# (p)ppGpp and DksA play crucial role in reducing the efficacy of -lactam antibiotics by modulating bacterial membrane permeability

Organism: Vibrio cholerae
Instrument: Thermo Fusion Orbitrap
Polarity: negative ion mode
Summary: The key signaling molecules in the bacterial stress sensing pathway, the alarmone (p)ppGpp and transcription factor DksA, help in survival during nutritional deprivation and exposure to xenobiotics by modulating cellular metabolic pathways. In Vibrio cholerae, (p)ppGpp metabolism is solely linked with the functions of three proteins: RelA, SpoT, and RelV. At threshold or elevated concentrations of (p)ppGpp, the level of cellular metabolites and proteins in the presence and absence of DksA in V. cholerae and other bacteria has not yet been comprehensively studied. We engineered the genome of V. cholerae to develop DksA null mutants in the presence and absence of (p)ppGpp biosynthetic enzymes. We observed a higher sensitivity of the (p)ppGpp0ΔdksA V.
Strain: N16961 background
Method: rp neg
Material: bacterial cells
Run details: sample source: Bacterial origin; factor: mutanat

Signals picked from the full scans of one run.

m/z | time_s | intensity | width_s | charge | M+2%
141.8679 | 244 | 6.7e3 | 62 | - | -
400.1111 | 244 | 6.0e3 | 9 | - | -
424.8184 | 244 | 5.7e3 | 21 | - | -
240.9028 | 244 | 5.5e3 | 34 | - | -
269.8452 | 244 | 5.2e3 | 144 | - | -
161.8498 | 244 | 4.5e3 | 18 | - | -
511.7927 | 244 | 4.3e3 | 16 | - | -
309.8565 | 244 | 4.2e3 | 12 | - | -
102.9334 | 244 | 3.8e3 | 11 | - | -
173.1182 | 244 | 3.6e3 | 62 | - | -
246.8645 | 244 | 3.4e3 | 19 | - | -
125.0242 | 244 | 3.2e3 | 18 | - | -
205.8397 | 246 | 3.4e4 | 18 | - | -
207.8367 | 246 | 3.2e4 | 18 | - | -
217.8656 | 246 | 3.0e4 | 23 | - | -
252.9164 | 246 | 2.8e4 | 90 | - | -
303.9137 | 246 | 2.6e4 | 119 | - | -
229.8743 | 246 | 2.3e4 | 168 | - | -
236.9296 | 246 | 1.9e4 | 76 | - | -
478.1139 | 246 | 1.4e4 | 14 | - | -
307.8906 | 246 | 1.2e4 | 21 | - | -
135.9018 | 246 | 1.1e4 | 73 | - | -
167.8366 | 246 | 7.3e3 | 21 | - | -
277.8769 | 246 | 7.1e3 | 23 | - | -
208.9355 | 246 | 7.0e3 | 19 | - | -
392.8685 | 246 | 6.8e3 | 112 | - | -
216.8804 | 246 | 6.7e3 | 23 | - | -
365.8838 | 246 | 5.0e3 | 66 | - | -
126.8808 | 246 | 4.9e3 | 18 | - | -
456.8788 | 246 | 4.9e3 | 12 | - | -
232.8587 | 246 | 3.9e3 | 11 | - | -
269.8379 | 246 | 3.8e3 | 19 | - | -
203.8444 | 246 | 3.1e3 | 14 | - | -
222.9498 | 246 | 3.0e3 | 7 | - | -
101.0242 | 247 | 3.6e4 | 16 | - | -
662.2166 | 247 | 2.3e4 | 9 | - | -
352.8538 | 247 | 1.4e4 | 30 | - | -
209.0667 | 247 | 7.3e3 | 188 | - | -
185.8656 | 247 | 7.2e3 | 48 | - | -
324.8810 | 247 | 6.4e3 | 69 | - | -
325.9012 | 247 | 6.0e3 | 74 | - | -
356.8308 | 247 | 5.4e3 | 39 | - | -
520.9105 | 247 | 4.9e3 | 12 | - | -
189.8706 | 247 | 4.1e3 | 19 | - | -
198.9364 | 247 | 4.0e3 | 28 | - | -
199.8869 | 247 | 3.8e3 | 18 | - | -
159.0073 | 247 | 3.6e3 | 21 | - | -
132.8677 | 249 | 2.7e4 | 174 | - | -
128.9594 | 249 | 2.5e4 | 57 | - | -
502.6319 | 249 | 1.8e4 | 7 | 2 | -
288.1566 | 249 | 1.2e4 | 11 | - | -
147.0120 | 249 | 6.7e3 | 7 | - | -
173.0454 | 249 | 5.6e3 | 27 | - | -
630.1169 | 249 | 4.8e3 | 16 | - | -
145.9416 | 249 | 4.3e3 | 19 | - | -
186.8976 | 249 | 4.2e3 | 30 | - | -
262.9119 | 249 | 3.6e3 | 12 | - | -
241.8921 | 249 | 2.9e3 | 14 | - | -
257.9138 | 251 | 2.2e4 | 140 | - | -
83.0501 | 251 | 1.2e4 | 7 | - | -
127.8701 | 251 | 9.4e3 | 21 | - | -
171.0298 | 251 | 8.0e3 | 14 | - | -
223.8396 | 251 | 7.3e3 | 99 | - | -
90.7729 | 251 | 7.2e3 | 232 | - | -
460.8559 | 251 | 5.6e3 | 18 | - | -
469.9131 | 251 | 5.6e3 | 18 | - | -
224.9089 | 251 | 5.0e3 | 73 | - | -
223.9630 | 251 | 4.4e3 | 73 | - | -
324.9428 | 251 | 4.0e3 | 19 | - | -
213.8732 | 251 | 4.0e3 | 14 | - | -
370.8866 | 251 | 4.0e3 | 11 | - | -
511.8529 | 251 | 3.9e3 | 14 | - | -
264.9346 | 251 | 3.7e3 | 12 | - | -
271.8351 | 251 | 3.7e3 | 21 | - | -
169.0869 | 251 | 3.3e3 | 27 | - | -
241.8826 | 251 | 3.3e3 | 12 | - | -
560.1452 | 253 | 2.5e4 | 7 | - | -
275.8799 | 253 | 1.7e4 | 161 | - | -
209.9491 | 253 | 1.4e4 | 131 | - | -
180.8996 | 253 | 1.4e4 | 27 | - | -
349.0267 | 253 | 1.3e4 | 12 | - | -
103.9200 | 253 | 7.5e3 | 161 | - | -
307.8562 | 253 | 7.3e3 | 27 | - | -
560.6467 | 253 | 7.1e3 | 12 | - | -
275.9188 | 253 | 6.3e3 | 34 | - | -
169.8336 | 253 | 5.9e3 | 23 | - | -
514.8935 | 253 | 5.4e3 | 18 | - | -
182.8966 | 253 | 5.4e3 | 21 | - | -
433.8370 | 253 | 5.2e3 | 16 | - | -
171.1026 | 253 | 4.3e3 | 16 | - | -
462.8792 | 253 | 4.1e3 | 12 | - | -
361.8724 | 253 | 3.5e3 | 12 | - | -
283.9133 | 253 | 3.2e3 | 35 | - | -
146.0458 | 253 | 3.2e3 | 11 | - | -
172.0978 | 253 | 3.1e3 | 25 | - | -
371.9011 | 254 | 2.6e4 | 28 | - | -
134.8647 | 254 | 1.5e4 | 165 | - | -
207.9187 | 254 | 1.4e4 | 264 | - | -
375.8781 | 254 | 1.3e4 | 25 | - | -
134.8660 | 254 | 1.1e4 | 27 | - | -
615.1113 | 254 | 1.0e4 | 14 | - | -
256.8934 | 254 | 1.0e4 | 138 | - | -
226.9093 | 254 | 9.5e3 | 58 | - | -
260.9164 | 254 | 8.6e3 | 27 | - | -
320.9038 | 254 | 6.6e3 | 48 | - | -
187.8735 | 254 | 6.0e3 | 19 | - | -
136.9096 | 254 | 5.6e3 | 140 | - | -
217.8502 | 254 | 5.1e3 | 23 | - | -
463.8963 | 254 | 4.7e3 | 16 | - | -
323.9004 | 254 | 4.3e3 | 53 | - | -
307.8959 | 254 | 4.2e3 | 51 | - | -
297.9008 | 254 | 4.1e3 | 25 | - | -
199.0976 | 254 | 3.9e3 | 57 | - | -
211.9145 | 254 | 3.9e3 | 12 | - | -
492.8058 | 254 | 3.2e3 | 18 | - | -
247.8849 | 254 | 3.0e3 | 16 | - | -
442.0527 | 256 | 2.1e4 | 12 | - | -
91.0145 | 256 | 1.4e4 | 19 | - | -
354.1057 | 256 | 1.4e4 | 14 | - | -
599.6474 | 256 | 1.2e4 | 9 | - | -
374.1571 | 256 | 8.3e3 | 7 | - | -
184.9159 | 256 | 6.8e3 | 234 | - | -
119.9074 | 256 | 6.5e3 | 51 | - | -
791.2591 | 256 | 6.4e3 | 7 | - | -
320.8645 | 256 | 5.7e3 | 60 | - | -
400.1113 | 256 | 4.6e3 | 7 | - | -
396.8914 | 256 | 4.3e3 | 18 | - | -
172.9579 | 256 | 3.9e3 | 34 | - | -
68.9955 | 256 | 3.4e3 | 30 | - | -
208.9327 | 256 | 3.4e3 | 30 | - | -
317.8305 | 258 | 1.6e4 | 66 | - | -
148.9389 | 258 | 4.2e3 | 83 | - | -
85.0293 | 258 | 3.4e3 | 42 | - | -
806.3432 | 260 | 3.5e4 | 5 | - | -
618.1477 | 260 | 3.0e4 | 7 | - | -
633.1107 | 260 | 2.7e4 | 7 | 2 | -
100.9334 | 260 | 2.6e4 | 71 | - | -
315.8335 | 260 | 2.2e4 | 28 | - | -
628.6368 | 260 | 2.0e4 | 7 | - | -
190.0179 | 260 | 1.9e4 | 9 | - | -
607.6429 | 260 | 1.6e4 | 5 | - | -
621.1219 | 260 | 1.5e4 | 5 | 2 | -
608.1588 | 260 | 9.8e3 | 14 | - | -
615.1395 | 260 | 9.7e3 | 5 | - | -
468.5084 | 260 | 7.9e3 | 25 | - | -
282.8413 | 260 | 7.2e3 | 76 | - | -
387.1148 | 260 | 5.5e3 | 37 | - | -
112.0402 | 260 | 5.3e3 | 87 | - | -
159.8785 | 260 | 4.4e3 | 51 | - | -
214.8800 | 262 | 3.2e4 | 27 | - | -
164.8360 | 262 | 1.6e4 | 27 | - | -
90.9926 | 262 | 1.6e4 | 12 | - | -
649.1432 | 262 | 8.2e3 | 11 | - | -
207.9761 | 262 | 4.9e3 | 53 | - | -
316.1516 | 263 | 3.4e4 | 12 | - | -
671.1487 | 263 | 1.3e4 | 9 | - | -
258.8192 | 263 | 5.3e3 | 51 | - | -
153.8685 | 263 | 5.3e3 | 34 | - | -
149.0243 | 263 | 4.3e3 | 71 | - | -
241.0106 | 263 | 3.3e3 | 12 | - | -
91.0544 | 263 | 2.8e3 | 11 | - | -
607.6695 | 265 | 1.1e4 | 11 | - | -
373.1731 | 265 | 4.4e3 | 18 | - | -
416.2151 | 265 | 4.0e3 | 12 | - | -
222.9494 | 265 | 3.2e3 | 16 | - | -
164.0716 | 267 | 3.5e4 | 7 | - | -
610.6295 | 267 | 1.8e4 | 14 | 2 | -
134.9878 | 267 | 4.6e3 | 35 | - | -
159.9862 | 267 | 3.9e3 | 12 | - | -
158.0458 | 267 | 2.8e3 | 16 | - | -
346.1622 | 269 | 3.6e4 | 9 | - | -
125.0355 | 269 | 1.1e4 | 7 | - | -
143.0348 | 269 | 9.1e3 | 128 | - | -
288.9366 | 269 | 3.8e3 | 27 | - | -
535.6178 | 269 | 2.9e3 | 11 | - | -
91.0141 | 270 | 1.5e4 | 32 | - | -
446.0722 | 270 | 8.6e3 | 9 | - | -
253.8269 | 270 | 5.4e3 | 32 | - | -
135.0311 | 270 | 5.1e3 | 67 | - | -
199.8995 | 270 | 3.8e3 | 28 | - | -
196.9439 | 270 | 3.0e3 | 11 | - | -
409.0063 | 272 | 3.0e4 | 23 | - | -
470.5635 | 272 | 1.9e4 | 11 | - | -
760.2550 | 272 | 1.6e4 | 7 | - | -
330.1673 | 272 | 1.4e4 | 5 | - | -
819.0201 | 272 | 8.7e3 | 18 | - | -
444.4674 | 272 | 8.3e3 | 25 | - | -
450.0803 | 272 | 7.2e3 | 9 | - | -
216.8804 | 272 | 5.1e3 | 35 | - | -
237.9078 | 272 | 5.1e3 | 42 | - | -
281.8539 | 272 | 5.0e3 | 39 | - | -
90.7736 | 272 | 4.1e3 | 25 | - | -
174.8281 | 272 | 4.0e3 | 34 | - | -
102.9333 | 272 | 4.0e3 | 14 | - | -
424.8184 | 272 | 3.9e3 | 12 | - | -
146.0457 | 272 | 2.9e3 | 14 | - | -
551.0825 | 272 | 2.7e3 | 12 | - | -
383.0525 | 274 | 2.3e4 | 14 | - | -
258.1461 | 274 | 2.0e4 | 7 | - | -
161.0454 | 274 | 8.9e3 | 66 | - | -
208.9365 | 274 | 7.0e3 | 30 | - | -
136.8628 | 274 | 6.1e3 | 18 | - | -
393.8940 | 274 | 3.7e3 | 9 | - | -
263.9555 | 274 | 3.5e3 | 37 | - | -
385.8680 | 274 | 2.7e3 | 11 | - | -
732.2600 | 276 | 1.9e4 | 7 | - | -
179.0349 | 276 | 1.6e4 | 12 | - | -
90.9954 | 276 | 9.8e3 | 12 | - | -
142.0508 | 276 | 7.8e3 | 368 | - | -
187.0611 | 276 | 3.9e3 | 16 | - | -
126.8808 | 276 | 3.7e3 | 27 | - | -
165.8943 | 276 | 3.1e3 | 21 | - | -
165.0321 | 277 | 3.1e4 | 7 | - | -
306.9377 | 277 | 1.7e4 | 158 | - | -
345.1782 | 277 | 1.2e4 | 5 | - | -
420.8413 | 277 | 6.2e3 | 32 | - | -
242.8876 | 277 | 4.6e3 | 27 | - | -
118.9924 | 277 | 4.6e3 | 32 | - | -
269.8380 | 277 | 4.2e3 | 21 | - | -
193.9519 | 277 | 3.9e3 | 25 | - | -
146.9315 | 277 | 3.8e3 | 30 | - | -
189.8706 | 277 | 3.1e3 | 21 | - | -
286.9085 | 277 | 3.0e3 | 12 | - | -
288.1566 | 279 | 1.0e4 | 7 | - | -
248.9220 | 279 | 8.8e3 | 156 | - | -
531.8835 | 279 | 6.2e3 | 19 | - | -
137.8989 | 279 | 3.7e3 | 19 | - | -
361.8725 | 279 | 3.7e3 | 9 | - | -
528.8435 | 279 | 3.3e3 | 23 | - | -
217.8502 | 279 | 3.2e3 | 12 | - | -
365.8494 | 279 | 2.9e3 | 16 | - | -
130.9440 | 281 | 2.7e4 | 57 | - | -
602.6719 | 281 | 2.3e4 | 9 | 2 | -
244.1304 | 281 | 1.5e4 | 9 | - | -
208.9365 | 281 | 1.1e4 | 18 | - | -
144.9432 | 281 | 4.4e3 | 27 | - | -
261.8135 | 281 | 3.9e3 | 21 | - | -
140.0351 | 281 | 3.9e3 | 39 | - | -
385.8738 | 281 | 3.6e3 | 11 | - | -
191.9305 | 281 | 3.1e3 | 21 | - | -
403.8787 | 283 | 4.7e3 | 30 | - | -
332.9221 | 283 | 4.7e3 | 16 | - | -
222.9496 | 283 | 3.8e3 | 14 | - | -
276.9241 | 283 | 3.8e3 | 25 | - | -
90.9928 | 285 | 1.8e4 | 46 | - | -
360.1237 | 285 | 1.7e4 | 7 | - | -
259.1302 | 285 | 1.2e4 | 7 | - | -
91.0144 | 285 | 1.1e4 | 35 | - | -
302.8991 | 285 | 6.3e3 | 71 | - | -
182.8966 | 285 | 4.0e3 | 37 | - | -
349.9123 | 285 | 3.5e3 | 14 | - | -
479.8688 | 285 | 2.6e3 | 14 | - | -
587.9959 | 286 | 1.1e4 | 12 | - | -
327.8594 | 286 | 7.3e3 | 229 | - | -
388.8913 | 286 | 7.1e3 | 74 | - | -
114.9896 | 286 | 6.5e3 | 21 | - | -
245.8949 | 286 | 6.5e3 | 51 | - | -
136.8628 | 286 | 6.4e3 | 16 | - | -
168.9489 | 286 | 4.4e3 | 16 | - | -
334.8802 | 286 | 3.4e3 | 21 | - | -
439.8886 | 288 | 8.4e3 | 58 | - | -
315.1677 | 288 | 7.3e3 | 16 | - | -
161.8498 | 288 | 3.9e3 | 34 | - | -
344.9115 | 288 | 3.6e3 | 11 | - | -
150.9827 | 290 | 1.3e4 | 144 | - | -
409.5079 | 290 | 8.1e3 | 25 | - | -
365.8887 | 290 | 6.0e3 | 28 | - | -
462.8787 | 290 | 4.8e3 | 11 | - | -
211.9145 | 290 | 4.6e3 | 14 | - | -
303.8963 | 290 | 4.2e3 | 28 | - | -
472.1033 | 292 | 1.2e4 | 7 | - | -
88.0038 | 292 | 1.1e4 | 363 | - | -
348.8594 | 292 | 1.0e4 | 160 | - | -
320.8865 | 292 | 6.2e3 | 44 | - | -
179.9811 | 292 | 4.2e3 | 55 | - | -
262.9119 | 292 | 4.2e3 | 19 | - | -
235.9088 | 292 | 3.5e3 | 23 | - | -
385.8679 | 292 | 3.4e3 | 12 | - | -
112.9991 | 293 | 1.6e4 | 225 | - | -
416.8469 | 293 | 6.2e3 | 128 | - | -
136.8628 | 293 | 5.9e3 | 16 | - | -
114.0195 | 293 | 4.8e3 | 69 | - | -
222.9497 | 293 | 4.2e3 | 11 | - | -
169.8336 | 293 | 4.0e3 | 23 | - | -
257.9549 | 293 | 4.0e3 | 14 | - | -
142.9750 | 293 | 2.7e3 | 19 | - | -
90.9955 | 295 | 1.2e4 | 23 | - | -
197.8522 | 295 | 9.1e3 | 112 | - | -
91.2348 | 295 | 6.0e3 | 71 | - | -
256.8221 | 295 | 5.0e3 | 25 | - | -
253.8270 | 295 | 4.0e3 | 14 | - | -
249.9640 | 295 | 4.0e3 | 21 | - | -
143.1076 | 295 | 3.8e3 | 39 | - | -
249.9051 | 295 | 2.8e3 | 12 | - | -
163.0395 | 297 | 8.1e3 | 55 | - | -
324.9426 | 297 | 4.2e3 | 11 | - | -
248.8872 | 297 | 3.9e3 | 18 | - | -
237.9078 | 297 | 3.9e3 | 25 | - | -
244.9855 | 297 | 3.9e3 | 48 | - | -
174.8285 | 299 | 5.4e3 | 75 | - | -
306.9244 | 299 | 4.0e3 | 53 | - | -
185.1183 | 299 | 3.8e3 | 11 | - | -
167.8366 | 300 | 6.6e3 | 37 | - | -
142.9961 | 300 | 5.6e3 | 142 | - | -
302.9911 | 300 | 4.7e3 | 21 | - | -
361.8724 | 300 | 4.4e3 | 37 | - | -
222.9503 | 300 | 3.7e3 | 9 | - | -
436.8775 | 300 | 3.2e3 | 14 | - | -
316.1516 | 302 | 3.2e4 | 9 | - | -
330.1673 | 302 | 2.3e4 | 7 | - | -
298.1774 | 302 | 9.2e3 | 9 | - | -
462.8791 | 302 | 6.7e3 | 7 | - | -
442.8943 | 302 | 5.3e3 | 28 | - | -
155.0712 | 302 | 4.7e3 | 78 | - | -
605.8882 | 302 | 4.5e3 | 18 | - | -
90.9526 | 302 | 4.1e3 | 87 | - | -
181.0717 | 302 | 3.1e3 | 18 | - | -
232.8588 | 302 | 2.4e3 | 14 | - | -
208.9367 | 304 | 9.5e3 | 14 | - | -
187.0612 | 304 | 6.6e3 | 28 | - | -
200.0632 | 304 | 4.0e3 | 14 | - | -
479.8687 | 304 | 4.0e3 | 9 | - | -
117.0192 | 306 | 3.6e4 | 101 | - | -
454.0318 | 306 | 2.3e4 | 7 | - | -
475.8375 | 306 | 6.1e3 | 18 | - | -
134.9878 | 306 | 3.3e3 | 19 | - | -
227.9668 | 306 | 2.9e3 | 9 | - | -
129.0556 | 308 | 2.4e4 | 94 | - | -
323.0887 | 308 | 2.1e4 | 9 | - | -
468.5084 | 308 | 4.2e3 | 14 | - | -
211.9146 | 308 | 4.2e3 | 19 | - | -
258.8193 | 308 | 3.3e3 | 12 | - | -
171.0120 | 309 | 3.2e4 | 7 | - | -
579.7450 | 309 | 1.0e4 | 7 | - | -
163.9287 | 309 | 4.0e3 | 14 | - | -
345.0609 | 311 | 3.2e4 | 7 | - | -
394.0618 | 311 | 2.9e4 | 7 | - | -
445.0592 | 311 | 2.9e4 | 5 | - | -
234.0055 | 311 | 2.8e4 | 7 | - | -
168.9489 | 311 | 3.4e3 | 12 | - | -
126.8809 | 311 | 3.3e3 | 14 | - | -
177.0406 | 313 | 4.7e3 | 42 | - | -
256.8221 | 313 | 3.5e3 | 12 | - | -
130.9440 | 315 | 3.3e4 | 46 | - | -
91.0140 | 315 | 1.3e4 | 25 | - | -
289.8857 | 315 | 6.8e3 | 97 | - | -
145.9416 | 315 | 5.1e3 | 94 | - | -
124.0402 | 315 | 4.6e3 | 39 | - | -
187.8735 | 315 | 4.2e3 | 64 | - | -
456.8788 | 315 | 3.9e3 | 60 | - | -
91.0546 | 315 | 3.3e3 | 44 | - | -
750.2108 | 316 | 2.9e4 | 7 | 1 | -
485.2734 | 316 | 2.0e4 | 7 | - | -
772.1930 | 316 | 1.3e4 | 7 | - | -
431.2149 | 316 | 1.0e4 | 11 | - | -
783.3165 | 316 | 9.1e3 | 12 | - | -
404.0576 | 316 | 7.8e3 | 14 | - | -
172.8678 | 316 | 5.9e3 | 92 | - | -
387.8762 | 316 | 3.3e3 | 14 | - | -
250.1450 | 316 | 3.0e3 | 11 | - | -
403.5559 | 318 | 3.5e4 | 16 | - | -
300.1931 | 318 | 3.0e4 | 7 | - | -
144.0665 | 318 | 1.3e4 | 400 | - | -
307.8959 | 318 | 4.9e3 | 94 | - | -
193.0354 | 318 | 4.8e3 | 82 | - | -
373.1730 | 318 | 4.7e3 | 9 | - | -
184.9503 | 318 | 4.3e3 | 48 | - | -
122.8940 | 318 | 4.0e3 | 27 | - | -
222.9498 | 318 | 3.9e3 | 11 | - | -
90.9949 | 320 | 8.6e3 | 16 | - | -
114.9897 | 320 | 8.5e3 | 41 | - | -
173.1183 | 320 | 3.6e3 | 16 | - | -
281.8538 | 320 | 3.3e3 | 21 | - | -
527.8717 | 320 | 3.0e3 | 7 | - | -
430.0116 | 322 | 1.4e4 | 23 | - | -
194.9243 | 322 | 1.3e4 | 191 | - | -
196.0107 | 322 | 6.9e3 | 21 | - | -
103.0035 | 322 | 6.6e3 | 60 | - | -
73.0293 | 322 | 5.2e3 | 85 | - | -
164.9474 | 322 | 5.1e3 | 108 | - | -
289.9343 | 322 | 3.1e3 | 23 | - | -
292.1305 | 323 | 1.4e4 | 12 | - | -
425.5690 | 323 | 6.6e3 | 11 | - | -
440.8894 | 323 | 5.5e3 | 14 | - | -
240.9029 | 323 | 3.8e3 | 21 | - | -
317.9515 | 323 | 3.4e3 | 11 | - | -
68.9955 | 323 | 3.4e3 | 21 | - | -
140.0352 | 323 | 2.8e3 | 11 | - | -
443.8656 | 325 | 1.1e4 | 197 | - | -
136.8627 | 325 | 6.4e3 | 9 | - | -
479.8693 | 325 | 4.3e3 | 32 | - | -
617.2254 | 325 | 3.5e3 | 89 | - | -
199.0976 | 325 | 3.3e3 | 23 | - | -
76.9878 | 325 | 3.2e3 | 32 | - | -
90.7737 | 327 | 4.7e3 | 52 | - | -
147.9700 | 327 | 4.5e3 | 48 | - | -
141.0192 | 327 | 3.1e3 | 16 | - | -
235.9088 | 327 | 3.0e3 | 34 | - | -
182.9547 | 327 | 2.7e3 | 14 | - | -
229.1558 | 329 | 3.5e4 | 7 | - | -
